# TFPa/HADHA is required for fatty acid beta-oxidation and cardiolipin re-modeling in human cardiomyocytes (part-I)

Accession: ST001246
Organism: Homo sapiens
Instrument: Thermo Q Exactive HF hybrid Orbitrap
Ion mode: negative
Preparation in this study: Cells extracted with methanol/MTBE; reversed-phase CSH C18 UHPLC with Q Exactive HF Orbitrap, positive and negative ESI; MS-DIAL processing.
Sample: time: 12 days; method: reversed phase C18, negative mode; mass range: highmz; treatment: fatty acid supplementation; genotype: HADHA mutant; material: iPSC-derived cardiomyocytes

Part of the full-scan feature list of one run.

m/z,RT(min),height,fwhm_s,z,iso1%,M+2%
1426.1110,4.64,1.3e5,3,-,-,-
1464.6497,4.64,9.3e4,3,1,68,-
1777.3907,4.64,8.4e4,3,1,91,64
1786.9094,4.64,8.4e4,3,-,-,-
1804.4085,4.64,8.3e4,4,-,-,-
1801.4136,4.64,8.1e4,4,2,196,-
1463.9302,4.64,6.8e4,3,-,-,-
1778.9038,4.64,6.7e4,3,1,57,-
1615.1349,4.64,6.3e4,3,-,-,-
1844.4152,4.64,6.2e4,4,-,-,-
1841.9157,4.64,5.1e4,4,2,237,-
1457.1408,4.64,4.6e4,3,-,-,-
1819.4087,4.64,3.9e4,4,-,-,-
1873.4197,4.64,3.7e4,4,-,-,-
1471.1121,4.64,3.7e4,5,-,-,-
1397.0486,4.64,3.5e4,3,1,93,-
1790.8828,4.64,2.9e4,3,-,-,-
1334.0571,4.64,2.8e4,5,-,-,-
1849.4129,4.64,7.6e4,5,-,-,-
1787.4135,4.64,4.7e4,4,-,-,-
1831.9073,4.64,4.5e4,5,1,63,-
1482.1620,4.64,4.0e4,2,1,75,37
1828.4060,4.64,3.6e4,3,2,264,-
1866.9074,4.64,2.2e4,2,-,-,-
1505.1255,4.65,1.3e5,4,1,60,29
1614.1336,4.65,6.2e4,4,-,-,-
1872.4173,4.65,4.7e4,3,-,-,-
1805.9048,4.65,4.6e4,4,-,-,-
1508.1794,4.65,3.2e4,5,-,-,-
1444.1051,4.65,2.9e4,5,-,-,-
1792.3881,4.65,2.6e4,4,-,-,-
1502.1134,4.65,2.2e4,3,-,-,-
1832.4044,4.66,3.6e4,5,1,63,66
1848.4097,4.66,3.2e4,3,2,164,-
1321.0441,4.66,2.5e4,5,-,-,-
1860.4109,4.66,2.3e4,2,-,-,-
1824.8943,4.66,1.4e5,5,1,63,28
1849.9136,4.66,1.1e5,5,1,87,-
1451.6184,4.66,5.7e4,2,1,51,-
1616.1401,4.66,5.3e4,3,-,-,-
1485.6052,4.66,4.6e4,5,-,-,-
1450.6207,4.66,4.0e4,3,-,-,-
1819.9010,4.66,3.3e4,1,-,-,-
1820.4082,4.66,2.6e4,3,-,-,-
1441.1074,4.66,1.5e5,5,1,84,-
1826.3937,4.66,4.8e4,5,1,55,-
1623.2058,4.66,4.0e4,3,1,122,58
1470.6118,4.66,2.6e4,2,-,-,-
1551.1542,4.66,2.6e4,1,-,-,-
1841.4013,4.66,2.5e4,2,-,-,-
1503.1127,4.66,1.9e5,6,1,104,-
1543.1482,4.66,1.8e5,3,1,99,40
1812.3970,4.66,1.6e5,5,-,-,-
1497.1063,4.66,1.2e5,2,1,105,101
1295.8202,4.66,1.2e5,3,1,75,32
1511.1436,4.66,1.2e5,2,1,82,-
1837.8933,4.66,1.1e5,2,1,67,-
1471.6183,4.66,1.1e5,5,2,205,-
1838.3934,4.66,8.7e4,4,1,63,-
1851.4090,4.66,7.8e4,5,1,70,44
1530.1374,4.66,7.1e4,2,1,45,-
1672.1370,4.66,5.5e4,2,1,86,48
1852.9028,4.66,4.0e4,2,1,64,-
1525.1274,4.66,3.6e4,6,-,-,-
1269.8062,4.66,3.3e4,3,-,-,-
1599.1310,4.66,2.9e4,2,-,-,-
1846.4013,4.66,2.9e4,1,1,43,-
1867.9073,4.66,2.8e4,1,-,-,-
1874.9034,4.66,2.7e4,3,1,126,-
1866.4013,4.66,2.6e4,2,-,-,-
1861.4110,4.66,2.3e4,2,2,113,-
1833.9021,4.66,2.3e4,2,-,-,-
1567.1513,4.67,1.0e5,2,-,-,-
1486.1111,4.67,7.9e4,2,2,116,-
1498.6124,4.67,6.5e4,2,2,193,-
1564.1113,4.67,6.0e4,2,1,121,-
1553.1297,4.67,5.6e4,2,1,94,-
1511.6183,4.67,5.3e4,2,-,-,-
1362.0799,4.67,3.5e4,2,1,85,-
1875.4021,4.67,2.8e4,2,2,121,-
1662.1016,4.67,2.5e4,2,1,94,88
1537.0934,4.68,1.5e5,2,1,98,-
1701.1149,4.68,1.1e5,2,1,92,53
1561.0909,4.68,8.3e4,2,1,111,-
1725.1134,4.68,6.3e4,2,1,98,67
1669.1275,4.68,4.6e4,3,1,84,53
1587.0924,4.68,4.1e4,3,-,-,-
1585.1044,4.68,3.6e4,3,1,121,-
1699.0887,4.68,2.6e4,2,1,106,-
1693.1304,4.68,2.6e4,2,1,91,80
1638.1033,4.68,2.2e4,3,1,109,-
1643.1098,4.69,1.3e5,3,1,96,50
1624.0735,4.69,8.2e4,2,-,-,-
1600.0764,4.69,7.8e4,2,1,98,93
1576.0753,4.69,5.6e4,2,-,-,-
1574.0543,4.69,3.9e4,2,-,-,-
1275.7958,4.69,3.5e4,3,1,73,-
1535.0946,4.69,2.6e4,1,-,-,-
1632.1121,4.69,2.2e4,2,1,95,70
1453.0981,4.69,1.1e5,2,1,83,38
